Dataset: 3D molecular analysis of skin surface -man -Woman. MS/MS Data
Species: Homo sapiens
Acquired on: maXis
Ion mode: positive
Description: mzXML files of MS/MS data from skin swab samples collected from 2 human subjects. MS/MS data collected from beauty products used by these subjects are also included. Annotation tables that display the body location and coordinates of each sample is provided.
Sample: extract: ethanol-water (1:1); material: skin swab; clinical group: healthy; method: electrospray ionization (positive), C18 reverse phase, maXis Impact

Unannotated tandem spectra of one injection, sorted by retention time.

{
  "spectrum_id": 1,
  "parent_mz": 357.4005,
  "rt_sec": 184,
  "peaks": [[99.0629, 67], [143.0937, 57], [173.0786, 52], [177.1121, 61], [185.9829, 41], [190.9598, 54], [196.7833, 54], [198.0665, 43], [205.0951, 43], [209.0431, 38], [214.9097, 46], [228.1757, 55], [235.0501, 42], [242.1407, 39], [250.1547, 100], [254.1349, 41], [256.1085, 41], [266.0458, 55], [277.0889, 48], [279.0931, 45], [287.1382, 56], [290.0790, 41], [291.1917, 51], [295.1198, 54], [295.1608, 51], [300.0281, 41], [318.0688, 41], [328.0970, 53], [337.1913, 40], [339.1416, 39], [339.2295, 45], [349.1794, 82], [349.6839, 42], [350.1902, 48], [355.1262, 54], [355.1525, 48]]
}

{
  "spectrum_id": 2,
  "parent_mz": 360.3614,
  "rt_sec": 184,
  "peaks": [[125.0949, 45], [129.0491, 42], [131.0459, 48], [137.0024, 36], [151.0316, 62], [165.0485, 46], [167.0716, 65], [170.0916, 54], [175.0711, 51], [201.8820, 40], [203.1023, 42], [243.0362, 38], [251.1588, 62], [283.0494, 49], [284.8869, 52], [288.0627, 36], [295.1348, 60], [301.1665, 37], [313.1376, 49], [318.1752, 81], [322.1735, 37], [323.0956, 70], [323.1779, 43], [327.1476, 43], [327.2218, 39], [329.1864, 56], [335.0863, 48], [337.0598, 38], [338.0614, 45], [342.1677, 44], [342.2082, 44], [349.1818, 38], [349.6855, 40], [357.7072, 100], [358.2114, 60], [358.6710, 55]]
}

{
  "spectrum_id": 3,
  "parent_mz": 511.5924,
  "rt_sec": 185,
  "peaks": [[137.0955, 14], [153.0545, 11], [154.0592, 10], [181.0478, 25], [182.0609, 12], [227.9058, 13], [234.8579, 12], [237.0708, 14], [245.1843, 14], [249.0346, 10], [257.3231, 15], [267.1555, 100], [268.1574, 42], [268.7202, 11], [270.1540, 17], [270.9362, 12], [295.0479, 13], [315.0771, 12], [342.1271, 14], [343.1013, 12], [349.0590, 11], [359.0742, 11], [360.1685, 12], [404.0917, 16], [406.1583, 12], [418.1352, 9], [451.1583, 10], [463.0441, 9], [465.1831, 9], [473.1564, 16], [477.1346, 11], [493.0635, 10], [498.0334, 15], [499.4820, 11], [509.2235, 9], [509.2664, 14]]
}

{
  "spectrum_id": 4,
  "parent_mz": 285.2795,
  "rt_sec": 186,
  "peaks": [[109.0666, 26], [115.0543, 69], [119.0887, 67], [134.8472, 33], [146.0626, 69], [153.0162, 67], [171.1467, 70], [171.9677, 61], [184.0017, 72], [187.1677, 54], [193.9907, 54], [210.0427, 72], [211.0879, 46], [213.0670, 100], [231.1342, 67], [249.3046, 46], [250.8465, 26], [266.0845, 35], [269.1355, 94], [283.1515, 81]]
}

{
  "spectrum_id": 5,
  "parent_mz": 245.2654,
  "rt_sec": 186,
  "peaks": [[121.0947, 38], [155.9965, 31], [158.0235, 59], [165.1353, 53], [171.0965, 100], [172.1060, 72], [180.0662, 47], [184.0908, 49], [185.1127, 52], [190.9872, 48], [192.1494, 59], [197.0735, 59], [197.9404, 11], [204.1442, 17], [207.1393, 49], [209.1151, 65], [209.1900, 36], [227.1263, 47], [243.0856, 44]]
}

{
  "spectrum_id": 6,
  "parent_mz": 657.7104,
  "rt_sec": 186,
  "peaks": [[151.0486, 80], [163.0732, 71], [196.0636, 66], [242.0103, 80], [257.1187, 91], [262.0589, 95], [268.1495, 64], [279.0230, 59], [279.0962, 75], [287.0536, 71], [291.1167, 71], [295.0956, 91], [325.1552, 68], [329.1031, 61], [330.1327, 64], [342.0312, 82], [353.9644, 68], [393.1765, 57], [394.1893, 59], [441.1678, 61], [471.5518, 61], [503.1349, 73], [510.0767, 79], [510.2340, 59], [515.4604, 59], [543.1221, 73], [554.2615, 66], [557.5690, 82], [565.2207, 64], [570.1085, 86], [570.6693, 70], [581.2272, 68], [603.1954, 71], [615.6474, 100], [655.0391, 68], [656.2097, 77]]
}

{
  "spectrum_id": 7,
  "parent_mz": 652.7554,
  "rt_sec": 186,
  "peaks": [[120.0787, 49], [137.0186, 57], [177.1093, 61], [192.0840, 56], [209.0720, 60], [225.0072, 44], [237.0141, 47], [275.0488, 40], [289.0934, 58], [291.0997, 54], [297.0025, 75], [309.1642, 43], [309.1922, 43], [312.9261, 56], [315.0416, 62], [325.1946, 53], [330.9973, 71], [346.7503, 42], [355.0771, 38], [367.1691, 90], [369.2194, 39], [393.1786, 68], [394.1971, 42], [419.0224, 47], [435.9300, 62], [455.1099, 40], [498.9349, 50], [507.2405, 43], [509.8430, 60], [526.1685, 49], [547.3455, 40], [587.1860, 46], [633.4190, 36], [635.3861, 100], [636.3922, 54], [649.3021, 42]]
}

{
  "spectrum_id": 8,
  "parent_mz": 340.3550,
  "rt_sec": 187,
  "peaks": [[84.9884, 34], [151.8714, 76], [179.0663, 59], [181.0474, 64], [191.0339, 69], [198.9635, 59], [199.0519, 72], [211.0648, 65], [223.0951, 65], [238.9586, 65], [239.2386, 93], [260.9777, 100], [279.0762, 59], [279.1660, 60], [283.1697, 52], [285.1252, 78], [288.0929, 69], [293.0891, 79], [296.9922, 81], [301.0765, 45], [319.0984, 93], [321.1669, 53], [324.1406, 53], [328.1003, 98], [329.1861, 71], [331.0588, 57], [337.6661, 97], [338.1636, 98], [338.2185, 55]]
}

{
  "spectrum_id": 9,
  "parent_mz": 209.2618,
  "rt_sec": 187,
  "peaks": [[98.9024, 62], [106.0416, 55], [107.0480, 80], [122.0315, 44], [123.0469, 100], [128.9834, 78], [133.1020, 84], [149.0548, 58], [150.0476, 36], [151.0339, 38], [163.0326, 36], [163.1418, 84], [166.0545, 56], [166.9789, 60], [173.1255, 62], [175.1447, 80], [177.0531, 89], [179.0130, 84], [181.0956, 82], [186.9990, 93], [191.0702, 93], [191.9288, 82], [192.1769, 73], [193.8854, 65], [194.1847, 24], [195.0619, 78], [207.1144, 55]]
}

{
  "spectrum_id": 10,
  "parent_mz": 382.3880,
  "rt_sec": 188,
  "peaks": [[123.0447, 67], [133.0923, 70], [155.0734, 70], [177.1120, 64], [191.0174, 55], [193.0745, 66], [196.1138, 53], [198.1112, 84], [215.0816, 70], [232.0760, 63], [235.1384, 61], [239.1278, 81], [244.9755, 61], [249.1633, 58], [264.7101, 61], [282.9589, 59], [283.1698, 75], [293.0926, 64], [305.1748, 70], [318.0721, 77], [321.1313, 56], [325.9343, 53], [327.0848, 97], [331.0734, 52], [334.0670, 53], [351.1288, 75], [360.0815, 70], [366.2204, 52], [371.1941, 72], [371.6858, 55], [372.2077, 77], [379.7039, 69], [380.0685, 77], [380.1747, 100], [380.2275, 59], [380.7254, 92]]
}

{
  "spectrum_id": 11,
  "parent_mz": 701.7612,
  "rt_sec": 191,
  "peaks": [[138.0617, 51], [189.0453, 27], [194.1183, 53], [205.0408, 100], [227.1105, 51], [256.0288, 35], [256.1657, 51], [257.1412, 47], [263.9856, 30], [285.0648, 40], [307.1455, 34], [326.1104, 53], [330.2015, 46], [333.1367, 37], [359.0101, 42], [369.1469, 42], [377.2228, 47], [396.9756, 30], [415.1784, 62], [445.1894, 47], [454.1428, 39], [465.1488, 33], [473.1175, 44], [511.1651, 44], [512.0742, 29], [514.0529, 53], [530.1334, 57], [541.2228, 43], [588.1704, 40], [629.6441, 62], [660.2032, 24], [673.3875, 57], [697.9163, 68], [698.2213, 30], [698.4368, 51], [699.3469, 75]]
}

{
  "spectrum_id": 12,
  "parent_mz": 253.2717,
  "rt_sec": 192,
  "peaks": [[141.0871, 89], [151.1123, 84], [189.0071, 100], [190.0727, 89], [195.1149, 73], [204.9668, 64], [209.1470, 53], [211.0736, 73], [211.0996, 36], [212.0634, 89], [219.1748, 76]]
}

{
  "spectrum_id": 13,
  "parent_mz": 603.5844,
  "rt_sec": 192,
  "peaks": [[112.9914, 41], [127.0363, 53], [167.0690, 82], [181.0422, 45], [183.0746, 42], [191.1028, 56], [199.0394, 58], [205.0893, 36], [209.0448, 40], [209.0822, 42], [217.0775, 42], [227.0580, 64], [241.0611, 36], [242.9958, 38], [254.9412, 51], [255.0810, 100], [272.0937, 56], [276.1920, 45], [277.0889, 37], [277.1419, 37], [283.1264, 42], [323.1421, 38], [331.1170, 36], [332.1316, 42], [361.1208, 40], [365.0868, 40], [395.2037, 46], [415.1177, 39], [415.2081, 39], [417.1310, 37], [439.1227, 37], [503.2961, 46], [504.6630, 56], [547.3320, 52], [551.1839, 41], [591.4324, 40]]
}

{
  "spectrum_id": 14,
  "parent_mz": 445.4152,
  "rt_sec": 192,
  "peaks": [[115.0523, 42], [121.0620, 37], [121.0949, 88], [183.0638, 77], [201.2266, 73], [205.0124, 57], [227.0566, 75], [233.1261, 58], [248.0591, 62], [263.0715, 75], [275.0458, 70], [283.1030, 63], [307.1212, 90], [317.0936, 57], [321.1476, 65], [322.1485, 73], [335.9647, 57], [337.1474, 82], [339.1525, 40], [347.3326, 47], [353.1491, 63], [375.1081, 52], [379.1616, 53], [392.1853, 35], [393.2223, 65], [399.1035, 78], [403.1524, 55], [406.0421, 38], [408.0936, 35], [411.1582, 93], [435.2037, 57], [438.2350, 73], [443.1299, 100], [443.2268, 78], [443.2897, 75], [443.7297, 90]]
}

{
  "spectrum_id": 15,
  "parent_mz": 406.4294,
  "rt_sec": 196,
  "peaks": [[82.0519, 25], [122.0074, 35], [133.0865, 31], [207.0544, 30], [210.1206, 38], [211.0620, 22], [221.1321, 26], [232.1287, 29], [241.1351, 24], [259.1008, 24], [259.2609, 24], [301.1008, 26], [302.0994, 23], [314.0924, 22], [325.0656, 22], [331.1169, 41], [347.1381, 23], [347.1730, 28], [351.1476, 28], [358.0907, 25], [358.1359, 22], [372.1118, 22], [376.1183, 26], [387.0753, 33], [389.1863, 24], [391.1219, 24], [393.2932, 26], [395.2254, 100], [395.7310, 23], [396.7258, 25], [396.7535, 27], [403.7441, 26], [404.1671, 26], [404.2364, 60], [404.7414, 34]]
}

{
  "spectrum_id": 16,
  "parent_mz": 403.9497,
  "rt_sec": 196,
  "peaks": [[163.0656, 27], [187.0698, 33], [210.1206, 29], [221.0167, 22], [231.0949, 24], [239.0971, 25], [240.1135, 30], [276.1456, 24], [283.1497, 30], [303.1171, 26], [322.1555, 23], [342.2301, 22], [353.1041, 35], [357.1274, 27], [359.1231, 23], [359.6965, 27], [366.0758, 23], [368.0200, 25], [373.1066, 28], [382.2012, 36], [384.2307, 27], [385.2422, 31], [388.1173, 31], [392.7409, 28], [393.2103, 24], [395.2188, 100], [395.7267, 41], [396.7297, 32]]
}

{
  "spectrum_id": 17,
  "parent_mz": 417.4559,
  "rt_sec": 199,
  "peaks": [[117.0866, 51], [133.0842, 100], [159.0909, 52], [166.0905, 56], [177.1095, 76], [191.0671, 49], [209.9506, 73], [211.1401, 53], [221.1384, 49], [229.0217, 55], [229.1180, 53], [232.1371, 66], [233.1233, 64], [237.9694, 49], [243.1509, 54], [252.0741, 52], [254.1547, 56], [258.2496, 52], [265.1119, 53], [267.1114, 61], [284.1552, 49], [287.1381, 68], [297.0370, 56], [307.1630, 49], [316.0563, 62], [324.2206, 49], [329.3488, 54], [345.0705, 64], [373.2106, 54], [395.2332, 59], [395.7199, 56], [406.2386, 51], [406.7429, 97], [414.7626, 98], [415.2656, 72], [415.7700, 60]]
}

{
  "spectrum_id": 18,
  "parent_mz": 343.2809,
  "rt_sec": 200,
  "peaks": [[90.9825, 35], [123.0382, 37], [133.0623, 28], [137.0570, 61], [138.1039, 28], [144.1095, 35], [147.0865, 25], [159.0207, 32], [161.0571, 37], [162.0662, 31], [163.0251, 29], [163.0722, 60], [164.1092, 30], [166.0932, 42], [175.0764, 35], [181.0476, 100], [201.0573, 36], [203.0882, 22], [203.1364, 33], [206.0279, 33], [219.0835, 29], [221.1086, 22], [248.9846, 41], [257.9428, 40], [283.0863, 35], [283.1600, 26], [295.1287, 30], [297.2121, 27], [308.2137, 22], [311.0918, 29], [311.1515, 37], [322.0807, 30], [325.1017, 23], [327.1653, 29], [327.2399, 30], [341.1638, 33]]
}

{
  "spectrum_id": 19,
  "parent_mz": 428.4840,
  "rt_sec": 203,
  "peaks": [[134.0927, 79], [137.0628, 65], [155.0931, 70], [159.1410, 86], [198.0551, 56], [209.0460, 63], [209.1180, 100], [211.1283, 82], [217.1174, 70], [221.1322, 63], [225.2460, 72], [237.0124, 68], [245.0719, 84], [246.0135, 54], [249.0533, 65], [265.1588, 77], [268.1169, 77], [271.9982, 56], [287.0536, 93], [290.1465, 89], [307.0755, 49], [311.2248, 77], [331.1493, 67], [337.1873, 35], [366.4145, 42], [367.1995, 63], [371.2255, 42], [388.2268, 49], [395.1102, 72], [400.1890, 47], [407.2013, 54]]
}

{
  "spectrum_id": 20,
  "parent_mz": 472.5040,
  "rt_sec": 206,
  "peaks": [[129.0468, 32], [180.1410, 32], [221.0552, 37], [221.0848, 32], [232.1276, 41], [233.0805, 35], [247.8554, 26], [254.1414, 37], [271.1721, 28], [278.0966, 38], [300.0521, 25], [311.0986, 31], [333.1186, 25], [389.1058, 28], [399.0914, 25], [409.2197, 27], [413.1537, 38], [415.3284, 34], [416.0343, 30], [435.2783, 28], [437.2191, 35], [454.2827, 29], [455.2035, 33], [456.2144, 41], [460.7776, 35], [461.2661, 75], [461.7596, 32], [469.0628, 25], [469.1872, 25], [469.2820, 28], [469.7757, 100], [470.2680, 32], [470.7758, 43]]
}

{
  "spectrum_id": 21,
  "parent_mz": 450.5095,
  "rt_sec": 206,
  "peaks": [[114.0429, 46], [123.0403, 41], [133.0855, 49], [168.8069, 40], [176.1099, 52], [191.0258, 61], [195.1259, 49], [209.0030, 52], [209.0807, 43], [235.0287, 39], [235.0622, 51], [239.1433, 43], [265.1766, 54], [267.1633, 41], [287.0841, 48], [297.1227, 50], [309.1938, 59], [311.1478, 45], [325.0441, 54], [353.2425, 41], [358.0945, 40], [373.1336, 41], [377.0566, 42], [394.2013, 46], [411.1414, 62], [412.1391, 64], [415.9207, 53], [425.7332, 48], [429.8776, 41], [430.2366, 43], [435.2079, 100], [439.2602, 49], [441.2684, 41], [448.1583, 48], [448.2341, 59], [448.2805, 46]]
}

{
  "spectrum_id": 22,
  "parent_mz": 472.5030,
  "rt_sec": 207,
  "peaks": [[102.0738, 45], [131.0732, 64], [133.0867, 83], [163.0708, 51], [166.0854, 69], [178.1065, 53], [221.1440, 100], [222.1453, 49], [231.1314, 44], [243.1510, 70], [246.1293, 44], [251.1651, 45], [255.0454, 58], [263.1232, 55], [270.9789, 51], [295.1984, 38], [335.0645, 47], [339.1123, 53], [349.1112, 55], [352.0021, 53], [356.2520, 44], [395.0909, 59], [395.1265, 61], [406.6559, 69], [411.1354, 71], [412.1070, 44], [417.9604, 52], [429.1685, 37], [437.1985, 64], [450.2756, 47], [452.2622, 53], [459.2755, 40], [466.2397, 47], [469.3253, 38]]
}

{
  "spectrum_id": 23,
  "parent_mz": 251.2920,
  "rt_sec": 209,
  "peaks": [[113.9665, 62], [114.0408, 21], [149.0987, 59], [151.0145, 52], [154.9918, 46], [157.0970, 47], [166.7991, 56], [193.9937, 35], [211.0939, 48], [231.0860, 38], [235.1295, 43], [235.2058, 26], [249.1485, 100]]
}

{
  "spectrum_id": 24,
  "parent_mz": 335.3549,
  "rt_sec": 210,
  "peaks": [[132.0501, 70], [135.0624, 59], [136.0841, 60], [141.9156, 70], [151.1124, 54], [161.1329, 70], [167.0357, 44], [224.0204, 75], [228.9917, 54], [244.9821, 60], [247.0982, 63], [250.8910, 75], [253.0292, 68], [277.1454, 65], [278.0538, 62], [283.1099, 56], [283.1635, 65], [294.0749, 100], [295.3319, 33], [299.0744, 22], [323.2354, 49], [326.2509, 38], [333.1662, 48], [333.2007, 65]]
}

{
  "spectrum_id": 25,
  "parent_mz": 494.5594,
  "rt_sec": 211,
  "peaks": [[124.0801, 36], [177.1150, 100], [221.1381, 92], [225.0794, 27], [243.1513, 38], [257.0746, 27], [277.0595, 36], [287.1760, 50], [291.3177, 32], [301.0945, 27], [309.1859, 33], [331.1936, 31], [331.9907, 34], [332.1213, 27], [349.1191, 24], [353.2115, 31], [369.1974, 33], [371.2150, 36], [371.2495, 41], [394.9649, 24], [403.2050, 34], [427.1064, 28], [434.2253, 24], [436.1472, 22], [448.1634, 27], [470.2144, 40], [472.7939, 29], [476.2788, 28], [479.5630, 36], [484.2718, 34], [486.8675, 25], [491.2855, 29], [492.2430, 27], [492.3071, 34]]
}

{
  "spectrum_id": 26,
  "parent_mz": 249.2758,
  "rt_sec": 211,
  "peaks": [[120.9965, 98], [131.0074, 88], [131.1030, 71], [189.0430, 90], [207.0061, 76], [207.8486, 44], [207.9835, 100], [217.9866, 83], [231.0440, 73], [231.1347, 88], [233.0627, 95]]
}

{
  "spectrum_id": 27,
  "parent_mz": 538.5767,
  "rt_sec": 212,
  "peaks": [[123.0891, 17], [133.0844, 24], [142.0295, 23], [165.0768, 21], [221.0792, 17], [227.0779, 17], [235.1302, 16], [237.1049, 17], [251.1055, 19], [269.1546, 18], [272.2031, 18], [284.0986, 19], [298.1565, 25], [327.0819, 24], [339.2006, 18], [367.8298, 26], [391.2524, 20], [402.7815, 17], [445.0096, 19], [467.2402, 25], [474.2225, 16], [483.8033, 31], [498.5228, 25], [500.9960, 18], [509.2558, 20], [509.9924, 21], [510.5723, 19], [527.1697, 17], [527.2975, 33], [527.8022, 56], [535.8156, 100], [536.2241, 22], [536.3195, 46], [536.8110, 35]]
}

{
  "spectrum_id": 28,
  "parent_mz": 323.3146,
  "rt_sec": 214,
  "peaks": [[111.0456, 65], [114.8625, 83], [116.9683, 54], [121.0993, 97], [186.9339, 66], [189.1331, 15], [191.9566, 35], [207.0975, 35], [225.1448, 31], [233.2477, 100], [237.1721, 20], [239.0112, 46], [260.1590, 49], [263.1233, 85], [276.0897, 71], [279.1198, 77], [285.2129, 63], [285.2767, 65], [321.1664, 75]]
}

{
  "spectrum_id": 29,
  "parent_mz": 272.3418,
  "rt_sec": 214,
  "peaks": [[111.0183, 75], [111.1148, 52], [112.0438, 67], [115.0588, 81], [119.0476, 63], [121.0599, 92], [132.0501, 81], [134.0191, 85], [134.9976, 60], [141.0706, 81], [147.0745, 75], [158.1062, 56], [165.0665, 83], [171.0793, 67], [173.0838, 77], [191.9841, 83], [196.0750, 85], [198.1034, 100], [199.1209, 83], [205.0011, 29], [211.9824, 75], [213.1108, 75], [215.1519, 48], [230.2278, 87], [231.0588, 96], [235.1845, 67], [238.1783, 69], [257.2403, 35]]
}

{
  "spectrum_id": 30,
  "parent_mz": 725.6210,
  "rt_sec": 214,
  "peaks": [[95.1068, 61], [153.0533, 49], [166.1624, 68], [205.0466, 62], [220.1805, 50], [258.9761, 54], [262.0947, 53], [266.0946, 53], [309.1296, 58], [311.0638, 50], [322.9384, 45], [337.0928, 61], [345.1446, 72], [347.1103, 46], [359.7044, 62], [366.9866, 64], [369.9122, 58], [382.1393, 45], [397.2812, 58], [397.7930, 46], [399.1116, 50], [411.1907, 62], [457.1418, 58], [500.0384, 45], [518.2936, 51], [521.2831, 53], [536.8484, 55], [564.2095, 59], [629.7644, 72], [651.3631, 53], [668.1881, 79], [716.8092, 45], [717.9177, 66], [721.8941, 54], [722.1090, 88], [722.3781, 100]]
}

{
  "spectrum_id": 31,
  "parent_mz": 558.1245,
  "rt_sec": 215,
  "peaks": [[76.9800, 39], [133.0856, 32], [173.0839, 39], [177.1122, 41], [193.0554, 33], [211.1113, 44], [215.1753, 30], [232.1460, 54], [243.1542, 33], [249.1479, 39], [254.1350, 34], [277.0924, 34], [278.9105, 35], [295.1883, 42], [319.8066, 31], [405.0126, 35], [465.0806, 39], [494.2224, 44], [513.2777, 42], [520.6202, 31], [533.2815, 50], [539.5212, 33], [545.9182, 35], [546.2250, 44], [546.8419, 40], [548.6739, 31], [549.3133, 69], [549.8304, 51], [555.3516, 100], [555.8563, 33], [556.2035, 35], [556.2504, 31], [556.3606, 47]]
}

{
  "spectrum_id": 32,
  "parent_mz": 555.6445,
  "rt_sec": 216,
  "peaks": [[109.0315, 87], [131.0460, 98], [163.0709, 81], [177.1096, 67], [192.0366, 65], [210.1439, 76], [235.0930, 67], [265.0991, 74], [301.0977, 96], [312.0613, 76], [325.1198, 81], [330.1368, 76], [357.7335, 85], [359.1424, 94], [369.1206, 78], [374.8540, 69], [391.0397, 69], [393.2108, 96], [407.0013, 70], [412.2729, 72], [414.0201, 83], [439.1855, 83], [441.2814, 72], [455.1530, 78], [456.7208, 83], [481.2198, 70], [517.9450, 70], [532.9691, 70], [535.3651, 74], [537.3788, 100], [547.8300, 76], [549.3157, 76], [549.8210, 91], [552.6708, 69], [553.3344, 67], [553.3443, 100]]
}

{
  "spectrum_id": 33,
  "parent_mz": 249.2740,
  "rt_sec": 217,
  "peaks": [[98.9837, 78], [99.0035, 80], [159.0157, 66], [176.0546, 80], [184.9424, 96], [189.1303, 92], [191.0177, 72], [203.0627, 78], [212.2664, 76], [231.0578, 100], [247.0887, 76], [247.1450, 66]]
}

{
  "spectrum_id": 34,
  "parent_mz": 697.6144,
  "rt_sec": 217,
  "peaks": [[137.0630, 58], [139.0690, 70], [177.1069, 96], [181.0476, 91], [219.1307, 65], [278.0338, 54], [291.1578, 54], [297.9879, 53], [304.9979, 67], [305.1265, 54], [321.0425, 53], [321.7916, 54], [329.1288, 72], [343.1107, 77], [359.0255, 70], [368.9370, 60], [369.1243, 51], [385.1364, 70], [388.9256, 63], [398.1304, 53], [398.2574, 54], [408.1139, 74], [419.2348, 70], [464.2570, 58], [477.1602, 77], [525.0561, 75], [540.1730, 74], [544.3152, 70], [582.2119, 47], [605.6324, 79], [632.0935, 53], [633.1945, 49], [665.9783, 63], [683.2811, 60], [691.3773, 100], [695.2103, 68]]
}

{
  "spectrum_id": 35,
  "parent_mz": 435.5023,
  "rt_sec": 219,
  "peaks": [[123.0382, 48], [169.0138, 58], [181.0459, 74], [208.0320, 46], [210.9725, 83], [212.0055, 61], [212.9423, 65], [221.0582, 61], [221.1203, 83], [235.0623, 57], [251.0106, 71], [268.0390, 46], [282.1196, 59], [286.9393, 51], [309.1750, 58], [312.0260, 54], [323.0706, 58], [337.1840, 58], [347.9188, 65], [351.9611, 49], [352.0245, 67], [361.1738, 52], [361.2116, 67], [370.9001, 54], [379.1964, 59], [383.2290, 52], [403.1381, 64], [404.1319, 64], [410.8799, 55], [411.2309, 55], [414.1291, 59], [417.2407, 48], [418.2208, 54], [420.2456, 55], [433.2148, 59], [433.2632, 100]]
}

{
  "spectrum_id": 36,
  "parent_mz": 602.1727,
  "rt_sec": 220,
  "peaks": [[133.0833, 44], [159.0960, 36], [163.0708, 35], [167.0742, 35], [181.0422, 42], [189.0892, 46], [221.1352, 52], [239.1742, 44], [246.0482, 43], [249.1478, 49], [283.1667, 36], [347.0657, 50], [357.1390, 40], [359.1272, 39], [382.1898, 43], [445.2232, 39], [455.0807, 38], [459.0581, 53], [532.6656, 49], [549.2051, 38], [569.2574, 36], [584.1578, 40], [591.3696, 38], [597.8470, 37], [600.2042, 47], [600.3854, 100]]
}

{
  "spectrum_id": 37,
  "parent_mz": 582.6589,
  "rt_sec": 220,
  "peaks": [[121.0686, 73], [133.0757, 72], [155.0983, 61], [195.0565, 63], [219.0717, 57], [221.1352, 52], [248.0874, 56], [253.0386, 52], [254.2110, 60], [265.1571, 59], [284.8937, 51], [293.1780, 56], [301.0803, 67], [314.0926, 63], [326.6678, 49], [327.0311, 51], [327.1139, 49], [329.1612, 73], [353.2165, 71], [359.2101, 64], [370.0691, 53], [387.1460, 53], [398.2454, 61], [401.6517, 68], [410.2672, 52], [447.1229, 100], [493.0020, 51], [513.3090, 55], [520.7971, 63], [542.2189, 68], [545.6251, 69], [564.0535, 51], [564.5073, 51], [580.3330, 61], [581.1031, 80], [581.1463, 76]]
}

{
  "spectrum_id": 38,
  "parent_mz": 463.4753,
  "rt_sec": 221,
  "peaks": [[107.0472, 39], [108.0551, 44], [119.0455, 48], [121.0621, 43], [124.9592, 57], [131.0414, 36], [133.0649, 52], [137.0211, 53], [147.0794, 64], [149.0550, 61], [169.0217, 42], [187.1135, 54], [189.1293, 59], [213.1225, 42], [227.1317, 44], [249.0820, 44], [268.1010, 47], [282.1097, 41], [283.1668, 58], [301.1805, 38], [307.1597, 39], [308.1769, 41], [309.1764, 57], [310.7621, 41], [331.1714, 43], [349.1944, 100], [391.1897, 83], [393.2068, 40], [398.1384, 62], [405.2569, 44], [407.1979, 98], [409.2002, 47], [419.2389, 41], [431.2281, 67], [435.0877, 40], [441.1266, 47]]
}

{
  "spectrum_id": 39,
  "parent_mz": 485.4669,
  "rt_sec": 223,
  "peaks": [[98.9797, 21], [117.1555, 23], [159.1009, 29], [181.0770, 27], [194.0546, 20], [203.0711, 23], [207.0974, 12], [219.0746, 17], [222.7714, 34], [231.1767, 23], [273.1449, 22], [281.1044, 20], [319.1413, 19], [327.2253, 6], [331.1133, 22], [343.1695, 28], [353.0967, 24], [363.1124, 24], [367.2456, 19], [389.1686, 22], [416.0992, 22], [435.2534, 38], [441.1542, 68], [442.1543, 100], [442.9335, 12], [443.1555, 10], [443.6918, 6], [443.9518, 15], [444.1572, 19], [444.4515, 12], [465.1660, 18], [483.1288, 18], [483.2428, 23], [483.2755, 21]]
}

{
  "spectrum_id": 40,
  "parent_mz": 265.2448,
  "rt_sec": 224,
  "peaks": [[115.0544, 6], [116.0554, 20], [117.0697, 33], [122.8748, 24], [129.0377, 26], [130.9959, 28], [137.0908, 25], [142.9627, 21], [145.1023, 37], [147.0417, 18], [155.0535, 24], [156.0536, 17], [157.0634, 30], [161.0519, 31], [167.1743, 20], [173.0595, 89], [178.1515, 28], [187.0697, 17], [203.0751, 39], [204.0703, 22], [205.0817, 100], [205.8250, 5], [206.0191, 32], [206.0848, 52], [207.0903, 27], [207.1402, 25], [217.0846, 57], [218.0831, 28], [225.1087, 24], [235.0963, 23], [236.0944, 19], [241.0517, 14], [249.0597, 27], [263.1230, 19]]
}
